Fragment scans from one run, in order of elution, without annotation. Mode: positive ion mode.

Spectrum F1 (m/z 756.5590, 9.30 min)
dominant (above 70% of base peak) | 756.5600
trace (below 10%) | 184.0720	226.9504

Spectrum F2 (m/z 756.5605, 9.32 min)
dominant (above 70% of base peak) | 756.5609
trace (below 10%) | 184.0722	502.3379

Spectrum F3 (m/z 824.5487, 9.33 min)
dominant (above 70% of base peak) | 756.5603
major (30-70%) | 757.5632
minor (10-30%) | 758.5672
trace (below 10%) | 184.0724	226.9488	778.5363

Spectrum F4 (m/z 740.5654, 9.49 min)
dominant (above 70% of base peak) | 740.5651
trace (below 10%) | 123.0424	179.0661	181.0806	184.0730	197.0753	200.9517	216.9222	218.9191	226.9480	264.9273	336.9281	472.8963	560.4978	561.4945	578.4995	597.4863	598.4906	599.4980	684.4914

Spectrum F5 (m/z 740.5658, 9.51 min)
dominant (above 70% of base peak) | 740.5662
minor (10-30%) | 200.9513
trace (below 10%) | 95.0832	146.9832	158.9632	184.0716	206.8933	209.0772	216.9221	218.9188	221.1126	226.9526	253.1033	264.9267	321.1605	336.9244	342.8674	404.9154	472.8974	560.5068	597.4833	598.4969	603.5356	671.4828	737.4960	738.4796	738.5616

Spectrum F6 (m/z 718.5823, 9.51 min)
dominant (above 70% of base peak) | 184.0722	538.5187
major (30-70%) | 282.2781	539.5248	556.5312
minor (10-30%) | 158.9624	200.9507	226.9489	256.2628	264.2662	300.2890	318.3016	520.5108	557.5359
trace (below 10%) | 174.9521	209.0767	216.9223	221.1148	252.8706	265.2579	283.2830	301.2917	310.9291	336.9296	378.9149	446.9013	540.4733	540.5269

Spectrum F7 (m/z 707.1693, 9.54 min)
dominant (above 70% of base peak) | 707.1683
major (30-70%) | 184.0718
trace (below 10%) | 90.9769	123.0403	158.9631	174.9510	177.0874	185.0735	200.9506	216.9221	226.9533	232.9064	237.1130	242.8452	242.9370	265.1028	283.1165	295.1491	310.9208	332.9114	336.9325	401.1889	436.8768	446.9005	705.5261

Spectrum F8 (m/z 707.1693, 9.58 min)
dominant (above 70% of base peak) | 184.0714
major (30-70%) | 164.9194	707.1664
minor (10-30%) | 200.9514	222.8799	226.9499	232.9074
trace (below 10%) | 80.9474	113.0582	123.0390	142.9382	158.9616	185.0790	197.0786	216.9210	221.1106	228.9518	337.1625	368.8790	369.1813	404.9153	511.2783	704.5366	705.3472	705.4866	705.5925

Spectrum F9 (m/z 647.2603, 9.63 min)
dominant (above 70% of base peak) | 164.9191
major (30-70%) | 232.9054
minor (10-30%) | 142.9371
trace (below 10%) | 115.9627	123.0423	166.9141	197.0788	200.9523	213.9316	215.9267	216.9233	226.9492	236.9469	511.2793	644.5292	645.4692	645.5486

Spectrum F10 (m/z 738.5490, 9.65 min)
dominant (above 70% of base peak) | 738.5504
trace (below 10%) | 164.9188	200.9517	216.9216	226.9519	311.2562	484.3227	558.4840	597.4883	598.4930

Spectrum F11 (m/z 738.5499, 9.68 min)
dominant (above 70% of base peak) | 738.5497
major (30-70%) | 597.4858	598.4916
minor (10-30%) | 164.9187	200.9510	226.9495	311.2594
trace (below 10%) | 90.9766	121.0624	121.1024	123.0406	128.9541	142.9367	146.9793	158.9640	161.1378	181.0846	203.0622	211.0919	216.9222	255.1225	264.9279	312.2557	332.8293	560.5180	599.5023	684.4905	735.5162

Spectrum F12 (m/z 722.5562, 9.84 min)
dominant (above 70% of base peak) | 722.5544
minor (10-30%) | 184.0715
trace (below 10%) | 90.9750	123.0405	138.0592	158.9630	174.9536	179.0666	185.0724	200.9504	209.0757	216.9198	226.9500	239.1247	242.9426	253.1037	264.9298	266.2802	310.9331	336.9260	419.1612	519.2877	521.5055	538.5195	539.5231	542.4901	668.5354	685.4391

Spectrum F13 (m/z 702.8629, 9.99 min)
dominant (above 70% of base peak) | 226.9502
minor (10-30%) | 90.9764	158.9634	184.0712	200.9494	362.9247	671.3872
trace (below 10%) | 139.0697	154.8723	165.0586	175.0332	195.0991	209.0726	216.9205	218.9225	231.0600	294.9376	349.1646	359.8966	368.8982	430.9121	515.4174	522.5297	631.4820	645.3697	647.3489	672.3829	689.3958

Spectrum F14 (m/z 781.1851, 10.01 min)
dominant (above 70% of base peak) | 184.0717	781.1880
minor (10-30%) | 216.9222	226.9513
trace (below 10%) | 86.0950	123.0390	124.9964	146.9781	158.9632	185.0752	200.9514	218.9188	310.9282	362.9204	420.8844	597.4796	721.4760	778.5248

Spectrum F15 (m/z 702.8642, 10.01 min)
dominant (above 70% of base peak) | 226.9500
major (30-70%) | 158.9629
minor (10-30%) | 184.0709	362.9278	671.3843
trace (below 10%) | 90.9750	200.9483	209.0789	216.9215	227.9525	266.2810	284.2934	294.0027	294.8643	294.9363	295.1505	411.1885	430.9091	522.5195	523.5302	540.5312	541.5349	631.4838	632.4918	645.3577	647.3402	672.3828	689.3878

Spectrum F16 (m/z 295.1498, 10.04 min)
dominant (above 70% of base peak) | 90.9756
major (30-70%) | 158.9629
minor (10-30%) | 226.9483	235.1290	237.1088
trace (below 10%) | 137.0568	179.0712	195.0995	293.1356	295.1469

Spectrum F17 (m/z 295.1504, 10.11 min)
dominant (above 70% of base peak) | 90.9759
minor (10-30%) | 158.9625	179.0665
trace (below 10%) | 235.0899	237.1077	293.1372	293.1725	295.1481

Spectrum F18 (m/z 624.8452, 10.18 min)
dominant (above 70% of base peak) | 622.0274
minor (10-30%) | 216.9207	226.9503	540.0068	623.0322
trace (below 10%) | 90.9758	158.9627	181.0838	200.9515	218.9184	336.9208	393.9699	413.9746	475.9994	477.9839

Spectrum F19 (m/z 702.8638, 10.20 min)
dominant (above 70% of base peak) | 226.9509
minor (10-30%) | 158.9618	362.9241
trace (below 10%) | 90.9757	132.9843	137.0562	174.9426	184.0715	195.0977	200.9504	216.9231	218.9172	227.9552	294.9357	295.1492	311.1428	430.9077	631.4937	632.4972	699.4882

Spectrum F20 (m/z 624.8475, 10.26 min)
dominant (above 70% of base peak) | 622.0300
minor (10-30%) | 216.9222	226.9504	540.0061	623.0320
trace (below 10%) | 90.9741	158.9636	200.9506	218.9185	331.9521	393.9660	475.9849	477.9934	558.0183	558.4822	559.4883	621.4279

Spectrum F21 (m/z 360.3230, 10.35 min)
dominant (above 70% of base peak) | 90.9755
major (30-70%) | 158.9633
minor (10-30%) | 226.9526
trace (below 10%) | 203.1062	222.9784

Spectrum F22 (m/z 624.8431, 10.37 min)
dominant (above 70% of base peak) | 622.0267
major (30-70%) | 226.9503
minor (10-30%) | 158.9638	216.9208	218.9180	540.0063	623.0308
trace (below 10%) | 80.9460	90.9758	200.9522	209.0762	253.1034	352.8947	393.9681	413.9808	455.9904	477.9922	558.0157	622.4276	623.3411

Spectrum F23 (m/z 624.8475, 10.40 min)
dominant (above 70% of base peak) | 622.0283
major (30-70%) | 226.9496
minor (10-30%) | 158.9627	216.9213	623.0281
trace (below 10%) | 80.9467	90.9752	137.0533	200.9500	218.9187	352.8960	393.9662	415.9730	455.9852	477.9881	540.0035	558.0225

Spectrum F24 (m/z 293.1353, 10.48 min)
dominant (above 70% of base peak) | 90.9756
minor (10-30%) | 158.9633	179.0673	226.9503	237.1100	293.1335
trace (below 10%) | 123.0409	163.0708	195.0999	207.0951	235.0969	291.1216	291.1548	291.1949

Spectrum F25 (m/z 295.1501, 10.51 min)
dominant (above 70% of base peak) | 90.9761
major (30-70%) | 158.9632	179.0658	237.1066
minor (10-30%) | 123.0420	221.1143	226.9526	235.0902	293.1350	293.1705
trace (below 10%) | 179.1081	181.0797	183.0627	195.0960	235.1292	238.1121	253.1545	295.1506

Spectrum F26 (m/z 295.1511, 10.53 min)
dominant (above 70% of base peak) | 90.9756
major (30-70%) | 158.9630
minor (10-30%) | 237.1094	293.1354
trace (below 10%) | 123.0418	179.0672	195.0988	201.1254	226.9557	235.0929	295.1535

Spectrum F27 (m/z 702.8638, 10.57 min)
dominant (above 70% of base peak) | 226.9505
minor (10-30%) | 158.9631	362.9249
trace (below 10%) | 90.9751	181.0824	200.9517	216.9265	227.9543	237.1123	294.9380	430.9115

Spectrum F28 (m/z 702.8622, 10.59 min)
dominant (above 70% of base peak) | 226.9497
minor (10-30%) | 158.9631	362.9247
trace (below 10%) | 90.9764	200.9522	211.0917	216.9218	227.9540	294.9372	430.9136

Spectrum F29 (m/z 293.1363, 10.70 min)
dominant (above 70% of base peak) | 90.9754
major (30-70%) | 158.9629
minor (10-30%) | 226.9495	237.1105
trace (below 10%) | 179.0675	195.0933	207.1088	235.0935	291.1240	291.1565

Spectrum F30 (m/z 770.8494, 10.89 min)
dominant (above 70% of base peak) | 226.9498
minor (10-30%) | 158.9624	362.9249	430.9132
trace (below 10%) | 90.9743	200.9481	216.9220	218.9184	227.9546	294.9360	431.9166	498.8994	767.6411

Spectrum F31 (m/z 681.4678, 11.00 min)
dominant (above 70% of base peak) | 613.4800
major (30-70%) | 614.4836
minor (10-30%) | 216.9212	226.9511
trace (below 10%) | 90.9747	123.0395	132.9864	158.9611	200.9519	205.0470	218.9166	311.2553	333.2413	337.2730	615.4926	679.4499

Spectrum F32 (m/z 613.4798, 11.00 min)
dominant (above 70% of base peak) | 613.4774
minor (10-30%) | 90.9763	158.9619	200.9522	216.9212	226.9496	610.3398
trace (below 10%) | 123.0432	193.0826	195.0961	197.0759	202.9524	205.0390	218.9166	221.1169	237.1055	251.1229	253.1386	255.0596	255.1194	309.1271	309.1691	311.2602	337.2769	342.8677	359.2614	360.2585	611.3405

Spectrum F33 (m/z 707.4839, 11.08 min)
dominant (above 70% of base peak) | 639.4949
major (30-70%) | 226.9498	640.5013
trace (below 10%) | 80.9485	90.9761	123.0398	158.9625	161.0159	162.9965	175.0388	193.0807	194.0926	200.9515	216.9251	218.9160	227.9529	228.9540	237.1103	243.9403	295.1568	300.9999	303.2250	337.2736	359.2593	362.9237	437.2047	641.5057	642.5053

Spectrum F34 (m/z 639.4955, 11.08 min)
dominant (above 70% of base peak) | 639.4981
major (30-70%) | 158.9625	226.9508
minor (10-30%) | 123.0421	181.0817	200.9521	216.9206	228.9568	283.2640
trace (below 10%) | 90.9784	137.0592	161.0164	162.9987	165.0535	175.0366	193.0830	197.0794	227.9566	237.1115	243.9425	253.1412	281.1242	298.9716	303.1973	351.2100	403.1970	637.3098	637.5550

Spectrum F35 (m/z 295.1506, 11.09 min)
dominant (above 70% of base peak) | 90.9753
major (30-70%) | 158.9624
minor (10-30%) | 179.0651	226.9501	237.1083
trace (below 10%) | 91.9782	123.0396	137.0957	195.0964	235.0933	293.1331	295.1485

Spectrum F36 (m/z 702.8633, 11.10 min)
dominant (above 70% of base peak) | 226.9503
minor (10-30%) | 158.9631	362.9252
trace (below 10%) | 90.9754	216.9202	227.9538	294.9381	430.9110	639.4981

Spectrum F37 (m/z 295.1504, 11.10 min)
dominant (above 70% of base peak) | 90.9754
major (30-70%) | 158.9622
minor (10-30%) | 179.0675	237.1092
trace (below 10%) | 161.0167	179.1031	195.0973	226.9516	235.0909	263.1185	293.1324

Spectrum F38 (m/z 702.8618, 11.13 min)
dominant (above 70% of base peak) | 226.9503
minor (10-30%) | 158.9628	362.9260
trace (below 10%) | 90.9754	227.9522	294.9398	430.9110

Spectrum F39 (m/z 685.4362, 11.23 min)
dominant (above 70% of base peak) | 685.4357
trace (below 10%) | 90.9760	123.0395	125.0210	135.0015	137.0576	158.9637	163.0721	173.0149	181.0809	195.1012	197.0767	200.9501	209.0763	216.9201	218.9177	226.9499	251.1244	285.0087	336.9327	683.3444	683.6038

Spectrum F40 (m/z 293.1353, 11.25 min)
dominant (above 70% of base peak) | 90.9758
minor (10-30%) | 158.9626	179.0654
trace (below 10%) | 226.9502	235.1277	237.1071	291.1237	293.1385

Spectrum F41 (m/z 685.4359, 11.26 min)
dominant (above 70% of base peak) | 685.4360

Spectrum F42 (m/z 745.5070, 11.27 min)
dominant (above 70% of base peak) | 83.0597
major (30-70%) | 200.9513	226.9498
minor (10-30%) | 158.9628	336.9270	685.4353	709.3762
trace (below 10%) | 84.0625	90.9757	123.0404	137.0567	195.0962	216.9224	218.9149	268.9612	270.9789	352.9017	404.9138	472.9011	686.4412	710.3967	743.3585	743.6204

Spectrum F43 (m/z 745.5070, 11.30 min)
dominant (above 70% of base peak) | 83.0594	200.9514
major (30-70%) | 226.9516	336.9253
minor (10-30%) | 158.9638	216.9220	362.9248	404.9139	685.4284	709.3801
trace (below 10%) | 84.0638	90.9748	123.0397	181.0809	193.0819	195.0943	201.9533	209.0778	218.9180	243.9449	268.9343	270.9751	337.9315	341.0163	378.9144	409.1754	472.8955	686.4461

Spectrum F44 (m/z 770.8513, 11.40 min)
dominant (above 70% of base peak) | 226.9503
minor (10-30%) | 158.9618	362.9257	430.9128
trace (below 10%) | 90.9767	227.9518	294.9391

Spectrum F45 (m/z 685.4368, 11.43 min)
dominant (above 70% of base peak) | 685.4368
major (30-70%) | 615.4960
minor (10-30%) | 616.4988
trace (below 10%) | 90.9763	123.0398	137.0551	158.9625	181.0811	195.0978	200.9484	216.9188	218.9187	223.0905	226.9508	231.0547	343.2235	437.1956	617.5027	618.5012	683.5270	683.6237

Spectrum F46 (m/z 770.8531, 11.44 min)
dominant (above 70% of base peak) | 226.9502
minor (10-30%) | 158.9626	362.9247	430.9130
trace (below 10%) | 216.9209	227.9545	294.9398	498.9065	767.6613

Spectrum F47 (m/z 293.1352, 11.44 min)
dominant (above 70% of base peak) | 90.9764
minor (10-30%) | 158.9610	237.1080
trace (below 10%) | 123.0437	162.9966	205.0818	235.0905	291.1568	293.1340

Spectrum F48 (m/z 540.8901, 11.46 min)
dominant (above 70% of base peak) | 200.9508
major (30-70%) | 282.2782
minor (10-30%) | 158.9631	226.9515	237.1071	256.2628	283.2833	284.2922	311.2951
trace (below 10%) | 90.9750	123.0391	132.9829	135.0022	137.0574	179.0651	181.0774	195.0968	197.0737	221.1142	257.2648	267.1202	279.1569	281.2952	299.3036	300.3070	336.9228	351.1722	539.2721

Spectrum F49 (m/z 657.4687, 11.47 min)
dominant (above 70% of base peak) | 588.5346	589.4818
major (30-70%) | 589.5325	590.4836
minor (10-30%) | 158.9630	226.9495
trace (below 10%) | 103.0113	123.0381	179.0638	181.0823	195.0980	197.0790	200.9500	209.0794	211.0931	237.1088	253.1413	255.1156	267.1194	295.1498	311.2662	323.1457	339.1414	385.1871	591.4788	655.3564	655.5613	655.6160

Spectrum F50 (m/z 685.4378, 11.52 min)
dominant (above 70% of base peak) | 615.4962
major (30-70%) | 616.4999	685.4368
minor (10-30%) | 617.5019
trace (below 10%) | 90.9756	158.9637	216.9213	226.9517

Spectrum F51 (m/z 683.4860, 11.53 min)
dominant (above 70% of base peak) | 615.4968
major (30-70%) | 616.5009
minor (10-30%) | 617.5048
trace (below 10%) | 90.9767	123.0404	216.9217	226.9496

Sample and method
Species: Mus musculus
Instrument: maXis
Preparation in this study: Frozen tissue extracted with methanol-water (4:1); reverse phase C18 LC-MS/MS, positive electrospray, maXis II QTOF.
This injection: method: C18 reverse phase, ESI positive, maXis II; sex: male; treatment: gavage of labeled Phe-CA; material: small intestine; extract: methanol-water (4:1); latitude and longitude as deposited: 32.88 N, 117.23 W; medium: normal chow
Dataset: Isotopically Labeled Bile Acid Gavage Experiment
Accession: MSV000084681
